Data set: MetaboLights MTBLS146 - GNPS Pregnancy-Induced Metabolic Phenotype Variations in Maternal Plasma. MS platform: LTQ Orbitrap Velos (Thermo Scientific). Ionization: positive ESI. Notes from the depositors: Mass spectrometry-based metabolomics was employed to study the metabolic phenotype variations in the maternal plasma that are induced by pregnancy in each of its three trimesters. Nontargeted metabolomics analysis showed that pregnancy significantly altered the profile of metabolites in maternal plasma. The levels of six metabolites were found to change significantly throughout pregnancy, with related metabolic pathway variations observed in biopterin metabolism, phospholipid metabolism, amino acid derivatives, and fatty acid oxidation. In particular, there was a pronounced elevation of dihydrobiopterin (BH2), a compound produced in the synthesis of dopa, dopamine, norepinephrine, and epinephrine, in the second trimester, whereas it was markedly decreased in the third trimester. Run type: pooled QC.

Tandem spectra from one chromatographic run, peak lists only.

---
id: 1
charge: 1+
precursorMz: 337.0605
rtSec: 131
mz_array: [203.0957,247.0920,204.0074,217.0651,279.1099,175.0713,233.0658,291.0917,293.1194,221.0765,138.0907,132.0283,275.1095,178.0286,146.0315]
intensity_array: [999,983,700,682,652,240,221,147,129,125,81,77,73,55,42]

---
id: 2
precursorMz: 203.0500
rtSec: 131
mz_array: [143.0434,185.1246,158.2071,172.1399,88.0946,159.1466,116.1305,186.0335,160.1537,115.1500,175.1953,125.1490,118.0935,171.0490,114.0965,83.0748,146.0515,138.9378]
intensity_array: [999,830,655,574,483,390,387,375,275,245,223,198,143,79,67,62,57,55]

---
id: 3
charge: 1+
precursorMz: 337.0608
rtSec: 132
mz_array: [203.0900,247.0900,204.0134,279.1192,217.0808,175.0595,233.0755,291.0799,293.1498,221.0655,132.0298,275.0956,138.0717,146.0323,235.1040]
intensity_array: [999,933,728,629,626,239,190,139,127,115,82,70,69,42,41]

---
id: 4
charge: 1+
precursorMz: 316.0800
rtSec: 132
mz_array: [239.1527,271.1552,256.2012,138.1787,253.1799,211.1338,154.1418,195.1246,156.1425,225.1463,258.1323,181.2049,163.1894,213.1670,255.2147,207.1837,183.0763,168.1480]
intensity_array: [999,351,342,332,313,310,241,180,167,148,137,131,88,85,84,81,79,69]

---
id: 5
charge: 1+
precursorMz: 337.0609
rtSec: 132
mz_array: [203.1242,247.1092,204.0298,217.1028,279.1389,175.0741,233.1059,291.1303,221.1147,293.1369,132.0384,275.1296,138.1265,146.0682]
intensity_array: [999,937,721,659,659,220,202,152,138,123,91,82,74,50]

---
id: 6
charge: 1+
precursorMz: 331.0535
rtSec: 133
mz_array: [287.1592,269.1284,225.0658]
intensity_array: [999,258,104]

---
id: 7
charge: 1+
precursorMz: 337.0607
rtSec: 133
mz_array: [203.1180,247.1227,204.0584,279.1548,217.1168,175.1002,233.1164,291.0981,293.1568,221.1233,132.0663,138.1169,275.1273,146.0748]
intensity_array: [999,911,705,660,633,233,203,159,123,122,71,69,60,46]

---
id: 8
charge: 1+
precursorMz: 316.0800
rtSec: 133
mz_array: [239.1590,271.1517,253.2263,211.1310,154.1576,195.1375,156.1637,225.1584,258.1160,183.0753,213.1650,255.1924,207.1278,168.1445,240.1357,199.1319,297.1494,166.2130]
intensity_array: [999,325,315,297,236,177,159,142,134,91,90,89,81,70,44,42,41,40]

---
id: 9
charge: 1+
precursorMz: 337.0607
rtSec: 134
mz_array: [203.0546,247.1058,203.9939,217.0486,279.0817,175.0624,233.0575,291.0688,293.1478,221.0814,132.0032,138.0513,275.0809,146.0355]
intensity_array: [999,982,730,702,661,243,210,150,120,108,79,68,60,47]

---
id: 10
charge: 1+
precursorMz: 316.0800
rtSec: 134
mz_array: [239.2014,271.1828,253.2329,211.1522,154.1760,195.1416,225.1886,156.1723,258.2015,255.2453,213.1743,183.1221,207.1809,168.1657,240.1879,199.1583]
intensity_array: [999,315,298,282,214,179,150,148,121,101,86,76,75,71,52,43]

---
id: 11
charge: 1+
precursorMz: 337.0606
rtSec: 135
mz_array: [203.0822,247.0798,204.0176,217.1018,279.1008,175.0752,233.1015,291.1068,221.0937,293.1326,132.0275,275.1324,138.0953,178.0263,146.0670]
intensity_array: [999,948,713,669,665,221,190,150,121,116,80,77,70,44,42]

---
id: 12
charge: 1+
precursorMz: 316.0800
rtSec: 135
mz_array: [239.1850,271.1797,253.2285,211.1789,154.1970,195.1517,258.1895,156.1715,225.2007,181.2065,183.1027,255.2781,163.2127,207.1690,213.2033,168.1622,240.1696,199.1530]
intensity_array: [999,349,306,300,223,181,168,163,158,123,107,99,85,83,82,68,62,57]

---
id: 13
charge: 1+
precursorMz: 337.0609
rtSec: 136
mz_array: [203.1102,247.1340,204.0398,279.1466,217.1025,175.1067,233.1100,291.1154,221.1260,293.1938,138.0795,132.0462,275.1271,146.0655,178.0510]
intensity_array: [999,918,710,650,640,222,213,133,123,111,70,69,68,49,40]

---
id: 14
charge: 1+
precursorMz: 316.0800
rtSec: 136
mz_array: [239.1559,256.2688,138.1445,271.1080,253.1674,211.1021,154.1248,258.1248,195.0781,156.1351,225.1268,181.2010,183.0848,213.1309,255.1804,163.1562,207.0935,168.1386]
intensity_array: [999,390,342,339,308,294,235,190,184,160,145,120,111,97,95,89,82,80]

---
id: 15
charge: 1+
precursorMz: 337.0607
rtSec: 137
mz_array: [203.0928,247.0966,204.0363,279.1503,217.0949,175.0890,233.1104,291.1094,293.1492,221.0864,275.1673,132.0654,138.0931,178.0313]
intensity_array: [999,907,669,640,631,215,194,131,118,116,78,75,68,42]

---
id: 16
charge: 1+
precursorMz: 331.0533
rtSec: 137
mz_array: [287.1085,269.1154,225.1075,287.7696]
intensity_array: [999,294,119,45]

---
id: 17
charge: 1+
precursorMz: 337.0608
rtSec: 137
mz_array: [203.0986,247.1034,204.0368,217.1122,279.1403,175.0845,233.0945,291.1355,221.0786,293.1721,138.1037,132.0760,275.1491,178.0042]
intensity_array: [999,942,708,647,614,223,220,145,106,104,72,71,64,42]

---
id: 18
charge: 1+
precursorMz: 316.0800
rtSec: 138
mz_array: [239.1610,256.2073,271.1556,253.2007,211.1541,154.1223,258.1466,195.1299,156.1561,225.1853,183.0938,207.1281,255.2195,213.1537,168.1474,199.1156,240.1511,166.1837]
intensity_array: [999,360,328,312,302,228,189,177,166,153,102,90,86,77,74,51,50,41]

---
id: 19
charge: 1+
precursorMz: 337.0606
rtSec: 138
mz_array: [203.0898,247.0908,204.0108,217.0662,279.0916,175.0632,233.0654,291.0862,293.1095,221.0812,132.0236,275.1150,138.0980,146.0215]
intensity_array: [999,936,721,664,634,236,181,159,118,114,83,72,69,47]

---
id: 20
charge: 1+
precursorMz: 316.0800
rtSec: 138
mz_array: [239.1660,271.1610,138.1778,211.1353,253.1656,154.1462,258.1459,195.1030,156.1286,225.1672,181.1952,183.0826,213.1484,207.1208,255.1995,168.1933,240.1476,199.1974]
intensity_array: [999,334,321,306,298,217,211,172,163,163,118,104,94,88,87,68,68,46]

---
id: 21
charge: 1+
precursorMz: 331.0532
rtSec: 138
mz_array: [287.1545,269.1257,225.0905]
intensity_array: [999,307,122]

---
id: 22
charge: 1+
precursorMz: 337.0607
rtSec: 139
mz_array: [203.0896,247.1189,204.0345,217.1044,279.1185,175.0634,233.1101,291.1474,221.0857,293.1362,275.1211,138.0477,132.0724]
intensity_array: [999,946,723,667,630,226,196,163,124,118,79,72,69]

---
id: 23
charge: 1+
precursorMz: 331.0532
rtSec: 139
mz_array: [287.1466,269.1743,225.1306,287.7768]
intensity_array: [999,299,121,53]

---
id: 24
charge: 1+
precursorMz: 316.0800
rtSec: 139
mz_array: [239.1575,256.2107,271.1187,253.1859,211.1311,154.1457,195.1110,156.1553,225.1346,181.2065,258.1470,255.1772,163.1948,213.1512,168.1460,207.1215,183.0549,199.1132]
intensity_array: [999,361,352,323,296,220,187,165,144,122,106,96,90,88,82,81,73,51]

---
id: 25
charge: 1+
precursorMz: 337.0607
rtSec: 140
mz_array: [203.0767,247.0625,204.0024,217.0646,279.1189,175.0444,233.0702,291.0994,293.1065,221.0530,132.0271,275.0832,138.0625,146.0280]
intensity_array: [999,944,674,653,622,217,190,146,125,112,77,73,72,45]

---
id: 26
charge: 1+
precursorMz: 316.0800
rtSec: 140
mz_array: [239.1633,256.2487,271.1505,138.1815,253.1825,211.1223,154.0976,195.1360,258.1426,225.1577,156.1540,181.1986,183.0779,255.2750,213.1288,163.1993,207.1541,168.1311]
intensity_array: [999,394,341,321,311,299,208,195,190,167,151,120,108,95,89,86,84,79]

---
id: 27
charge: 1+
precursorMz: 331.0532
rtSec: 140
mz_array: [287.1460,269.1372,225.1133]
intensity_array: [999,244,102]

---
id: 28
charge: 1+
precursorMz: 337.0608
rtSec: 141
mz_array: [203.1323,247.1616,204.0533,217.1157,279.1833,175.1018,233.1292,291.1527,293.1904,221.1342,132.0898,138.1301,275.1724]
intensity_array: [999,959,704,653,651,211,182,151,124,120,74,72,67]

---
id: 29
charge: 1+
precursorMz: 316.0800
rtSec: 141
mz_array: [239.1536,138.1562,211.1118,271.1484,253.1813,258.1422,154.1049,195.1071,136.1774,156.1361,183.0482,225.1574,163.1866,255.1801,213.1403,207.1188,168.1308,240.1111]
intensity_array: [999,339,306,305,301,236,234,185,173,165,149,148,95,90,88,84,84,81]

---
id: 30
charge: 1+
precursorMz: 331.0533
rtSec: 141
mz_array: [287.1045,269.1013,225.0097,271.1239]
intensity_array: [999,284,118,41]
